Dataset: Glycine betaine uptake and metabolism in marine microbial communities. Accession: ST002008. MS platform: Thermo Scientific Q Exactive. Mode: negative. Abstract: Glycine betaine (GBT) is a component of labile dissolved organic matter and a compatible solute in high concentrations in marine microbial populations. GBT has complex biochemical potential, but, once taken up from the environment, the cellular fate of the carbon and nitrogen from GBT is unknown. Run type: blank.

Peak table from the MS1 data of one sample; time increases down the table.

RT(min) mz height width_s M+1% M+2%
20.02 188.9539 2.1e5 66 - -
20.02 61.0053 2.0e5 22 - -
20.02 61.0058 1.7e5 7 - -
20.02 245.9141 1.5e5 14 - -
20.02 257.9215 1.4e5 7 - -
20.02 198.9554 8.8e4 6 - -
20.03 141.0006 1.4e5 8 - -
20.03 127.0503 8.9e4 8 - -
20.07 115.0391 1.7e5 19 - -
20.07 190.0730 1.4e5 15 - -
20.08 175.0619 3.7e5 5 - -
20.08 146.0715 1.7e5 44 - -
20.08 144.0558 1.6e5 21 - -
20.08 72.0079 1.6e5 6 - -
20.08 113.0346 1.1e5 29 - -
20.13 138.0300 9.1e4 7 - -
20.14 61.0367 1.5e5 15 - -
20.16 94.0287 1.4e5 12 - -
20.16 150.0301 1.1e5 15 - -
20.18 122.0349 5.2e5 16 - -
20.19 60.9786 1.9e5 23 - -
20.19 60.9741 1.6e5 16 - -
20.24 227.9433 2.1e5 28 - -
20.24 117.0183 1.3e5 27 - -
20.27 61.0166 7.6e5 7 - -
20.29 137.0347 2.1e5 27 - -
20.29 80.0106 1.5e5 23 - -
20.30 232.9241 1.6e5 40 - -
20.30 112.9846 1.2e5 18 - -
20.30 230.9674 8.8e4 8 - -
20.33 304.9209 9.7e4 5 - -
20.35 236.9149 1.3e5 22 - -
20.37 95.0240 3.9e5 26 - -
20.37 253.9027 1.6e5 14 - -
20.37 128.0343 1.3e5 10 - -
20.37 165.0774 1.3e5 14 - -
20.37 210.0783 1.3e5 10 - -
20.37 129.0912 1.1e5 9 - -
20.38 61.0059 1.8e5 7 - -
20.38 152.0456 1.6e5 15 - -
